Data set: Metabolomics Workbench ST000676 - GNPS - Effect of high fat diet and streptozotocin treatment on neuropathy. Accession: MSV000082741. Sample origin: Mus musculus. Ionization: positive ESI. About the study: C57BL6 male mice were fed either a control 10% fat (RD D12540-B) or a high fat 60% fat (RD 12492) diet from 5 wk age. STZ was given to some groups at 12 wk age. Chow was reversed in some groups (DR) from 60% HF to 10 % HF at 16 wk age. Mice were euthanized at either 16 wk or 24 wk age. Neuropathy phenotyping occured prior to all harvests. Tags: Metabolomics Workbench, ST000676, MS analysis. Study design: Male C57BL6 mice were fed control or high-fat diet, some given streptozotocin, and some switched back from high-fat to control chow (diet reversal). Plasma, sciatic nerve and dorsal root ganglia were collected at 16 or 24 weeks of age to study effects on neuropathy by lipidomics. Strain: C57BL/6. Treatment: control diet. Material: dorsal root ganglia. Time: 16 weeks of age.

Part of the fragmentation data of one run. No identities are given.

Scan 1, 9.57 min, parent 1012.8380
265.255 (1); 313.273 (5); 373.271 (2); 383.275 (1); 391.280 (2); 401.292 (5); 409.292 (2); 411.315 (1); 427.305 (26); 429.325 (4); 551.502 (6); 569.506 (2); 577.519 (2); 594.579 (4); 612.589 (11); 622.614 (1); 640.619 (3); 994.859 (1); 1012.841 (100)

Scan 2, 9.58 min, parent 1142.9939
480.547 (100); 1142.989 (57)

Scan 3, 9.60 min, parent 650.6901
59.064 (14); 592.638 (100); 650.690 (96)

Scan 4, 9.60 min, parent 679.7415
88.114 (10); 592.637 (100); 679.741 (24)

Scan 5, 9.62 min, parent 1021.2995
264.266 (12); 558.564 (5); 576.565 (16); 577.569 (5); 1002.862 (100); 1003.867 (79); 1021.308 (66)

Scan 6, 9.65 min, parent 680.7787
88.114 (10); 495.263 (11); 551.324 (11); 592.636 (17); 593.639 (100); 607.387 (16); 663.452 (52)

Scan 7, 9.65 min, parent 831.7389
59.063 (31); 184.071 (14); 339.288 (10); 340.299 (5); 394.406 (10); 395.410 (12); 440.478 (11); 440.495 (9); 441.486 (17); 669.638 (5); 689.635 (8); 690.643 (100); 716.645 (5); 729.631 (9); 729.655 (5); 730.580 (12); 730.643 (15); 749.636 (8); 813.663 (7); 814.648 (6)

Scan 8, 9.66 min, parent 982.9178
592.635 (100)

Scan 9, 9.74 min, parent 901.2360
184.073 (45); 185.075 (2); 595.770 (8); 596.772 (18); 597.771 (21); 598.787 (3); 611.848 (3); 612.887 (18); 613.892 (10); 743.587 (5); 901.230 (100)

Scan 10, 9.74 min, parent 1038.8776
264.267 (4); 602.586 (14); 620.591 (20); 1020.877 (100); 1038.875 (67)

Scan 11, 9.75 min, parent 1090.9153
628.604 (13); 646.611 (18); 1072.908 (100); 1090.911 (96)

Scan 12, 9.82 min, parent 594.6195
268.303 (1); 298.306 (1); 310.346 (2); 338.367 (1); 338.387 (1); 506.571 (1); 548.609 (22); 576.601 (14); 577.586 (1); 594.617 (100)

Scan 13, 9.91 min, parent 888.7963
59.063 (1); 88.113 (12); 184.075 (1); 575.514 (1); 577.513 (2); 703.682 (1); 828.715 (1); 871.805 (1); 888.789 (100)

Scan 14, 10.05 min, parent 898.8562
508.579 (100); 597.485 (7); 598.487 (23); 599.495 (41); 600.503 (45); 601.508 (59); 602.520 (23); 603.522 (28); 626.519 (5); 627.526 (7); 863.736 (6); 881.747 (60)

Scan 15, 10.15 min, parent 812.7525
264.267 (5); 534.593 (100); 627.527 (5); 632.625 (9); 794.684 (20)

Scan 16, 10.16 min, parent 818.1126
184.074 (100); 185.070 (5); 185.081 (5); 337.266 (7); 547.470 (52); 547.500 (4); 574.469 (13); 633.579 (42); 730.770 (60); 760.586 (15); 799.833 (10)

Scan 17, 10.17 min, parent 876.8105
573.487 (8); 574.488 (23); 575.494 (71); 576.499 (100); 577.504 (98); 578.512 (74); 579.513 (46); 601.515 (12); 602.516 (25); 603.521 (68); 604.527 (88); 605.527 (60); 691.647 (10); 859.752 (45)

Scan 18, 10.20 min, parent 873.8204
263.237 (9); 264.241 (5); 339.290 (4); 573.486 (73); 574.489 (95); 575.500 (78); 576.503 (100); 577.517 (14); 578.520 (25); 599.502 (40); 600.505 (66); 601.517 (71); 602.520 (100); 604.535 (7); 838.735 (16); 856.744 (92); 870.979 (8)

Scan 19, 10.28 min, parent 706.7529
59.065 (3); 184.072 (14); 215.130 (1); 419.400 (1); 536.631 (2); 591.517 (5); 629.541 (5); 633.656 (2); 647.696 (3); 648.682 (8); 648.708 (18); 648.731 (2); 671.661 (3); 688.694 (2); 689.661 (1); 689.702 (19); 706.750 (100)

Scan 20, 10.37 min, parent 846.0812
184.074 (45); 185.077 (10); 536.609 (7); 536.623 (6); 537.605 (6); 547.469 (30); 548.477 (8); 549.480 (10); 549.502 (15); 573.495 (16); 574.494 (6); 575.496 (100); 601.532 (9); 660.599 (11); 661.607 (16); 661.636 (11); 829.738 (14)

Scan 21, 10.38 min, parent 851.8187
549.485 (8); 550.489 (29); 551.494 (55); 552.498 (48); 553.508 (23); 554.509 (18); 575.499 (10); 576.506 (48); 577.510 (96); 578.514 (100); 579.525 (47); 580.528 (37); 605.541 (6); 606.549 (5); 834.749 (6)

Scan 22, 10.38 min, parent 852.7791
550.493 (4); 551.496 (9); 552.498 (10); 553.504 (9); 554.512 (4); 555.512 (3); 576.505 (5); 577.508 (16); 578.512 (24); 579.518 (22); 580.531 (9); 581.535 (5); 605.536 (1); 606.553 (1); 852.784 (100)

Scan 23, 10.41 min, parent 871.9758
184.073 (100); 185.068 (10); 269.231 (10); 536.607 (23); 549.478 (8); 551.510 (18); 573.482 (6); 574.498 (22); 575.511 (24); 576.522 (6); 592.625 (16); 593.675 (20); 598.490 (8); 599.472 (10); 599.509 (12); 600.491 (18); 601.524 (20); 686.626 (43); 687.619 (12); 687.639 (15); 854.722 (34); 855.730 (7)

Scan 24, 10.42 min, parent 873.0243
184.072 (92); 313.275 (7); 549.490 (10); 551.501 (41); 573.486 (67); 575.498 (100); 577.521 (13); 599.504 (45); 601.514 (79); 603.523 (6); 687.617 (7); 855.743 (33)

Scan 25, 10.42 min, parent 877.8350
575.500 (16); 576.506 (57); 577.510 (100); 578.515 (100); 579.525 (53); 580.528 (41); 601.520 (7); 602.522 (30); 603.524 (66); 604.530 (65); 605.539 (29); 606.542 (25); 860.768 (26)

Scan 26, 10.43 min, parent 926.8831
536.612 (100); 578.521 (6); 579.525 (5); 599.503 (21); 601.518 (39); 603.534 (18); 627.533 (66); 629.549 (59); 891.781 (5); 909.788 (43)

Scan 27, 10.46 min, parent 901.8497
339.288 (4); 576.505 (5); 577.517 (5); 578.520 (8); 599.502 (5); 600.505 (9); 601.516 (74); 602.519 (100); 603.532 (47); 604.534 (71); 627.531 (5); 628.536 (11); 630.549 (5); 866.765 (8); 884.775 (47); 898.921 (4)

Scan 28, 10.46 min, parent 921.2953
613.890 (2); 614.892 (7); 615.897 (12); 616.901 (11); 921.303 (100)

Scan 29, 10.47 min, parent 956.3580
59.063 (4); 184.074 (2); 610.880 (2); 611.885 (1); 625.510 (2); 651.534 (1); 673.527 (3); 699.529 (2); 956.354 (100)

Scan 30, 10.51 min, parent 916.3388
610.870 (6); 611.878 (53); 612.885 (48); 613.891 (20); 614.896 (2); 916.339 (100)

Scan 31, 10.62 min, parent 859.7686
184.074 (2); 575.500 (4); 577.518 (29); 603.536 (17); 605.554 (1); 841.765 (1); 859.764 (100)

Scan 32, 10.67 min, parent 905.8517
602.522 (5); 603.530 (23); 604.536 (62); 605.541 (100); 606.545 (85); 607.557 (9); 608.558 (7); 632.562 (4); 888.801 (10)

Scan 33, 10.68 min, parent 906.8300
602.517 (1); 603.530 (2); 604.537 (5); 605.539 (13); 606.544 (17); 607.547 (10); 608.564 (1); 632.556 (1); 889.805 (1); 906.821 (100)

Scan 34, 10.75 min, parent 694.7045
263.270 (4); 282.321 (4); 323.334 (8); 337.346 (9); 369.355 (10); 370.353 (15); 371.356 (8); 379.395 (10); 415.261 (3); 579.536 (69); 606.663 (5); 676.700 (24); 694.709 (100)

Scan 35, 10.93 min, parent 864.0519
563.536 (50); 564.541 (100); 566.558 (5); 577.517 (8); 578.521 (16); 589.555 (38); 590.557 (85); 591.573 (6); 592.573 (15); 604.535 (8); 846.795 (29)

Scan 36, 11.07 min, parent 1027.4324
633.926 (11); 634.932 (100); 635.942 (13); 760.019 (14); 1027.425 (97)

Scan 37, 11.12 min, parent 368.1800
88.113 (100); 89.116 (43); 90.121 (8); 322.312 (8); 323.315 (4)

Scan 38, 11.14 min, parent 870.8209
592.675 (100)

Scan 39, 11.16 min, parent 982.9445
592.675 (100); 982.935 (27)

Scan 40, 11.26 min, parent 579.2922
301.141 (100); 579.291 (17)

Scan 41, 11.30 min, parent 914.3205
609.866 (25); 610.874 (29); 611.877 (21); 612.885 (9); 613.890 (4); 886.980 (1); 914.328 (100)

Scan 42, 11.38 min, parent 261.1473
98.976 (100); 98.988 (28); 99.977 (56); 124.018 (31); 159.041 (24); 159.933 (12); 159.995 (24); 160.038 (71); 178.097 (25); 201.025 (40); 201.075 (40); 242.978 (88)

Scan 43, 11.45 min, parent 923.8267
650.609 (1); 678.638 (1); 838.630 (1); 838.685 (1); 920.864 (1); 920.907 (1); 923.835 (100)

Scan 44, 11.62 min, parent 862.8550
533.530 (14); 535.538 (4); 561.561 (4); 563.574 (12); 589.594 (22); 591.605 (56); 677.547 (2); 677.636 (3); 862.855 (100)

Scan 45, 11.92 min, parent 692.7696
282.315 (7); 301.140 (13); 302.144 (10); 413.264 (33); 414.269 (48); 577.516 (58); 692.761 (100)

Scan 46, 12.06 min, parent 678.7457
356.388 (100); 678.745 (76)

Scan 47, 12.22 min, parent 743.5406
341.302 (3); 602.516 (6); 620.700 (3); 628.534 (50); 645.471 (2); 683.386 (6); 726.520 (8); 743.545 (100)

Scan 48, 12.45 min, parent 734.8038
184.072 (33); 272.292 (1); 282.314 (4); 286.310 (2); 300.324 (4); 328.357 (9); 370.403 (2); 412.449 (2); 454.497 (2); 734.809 (100)
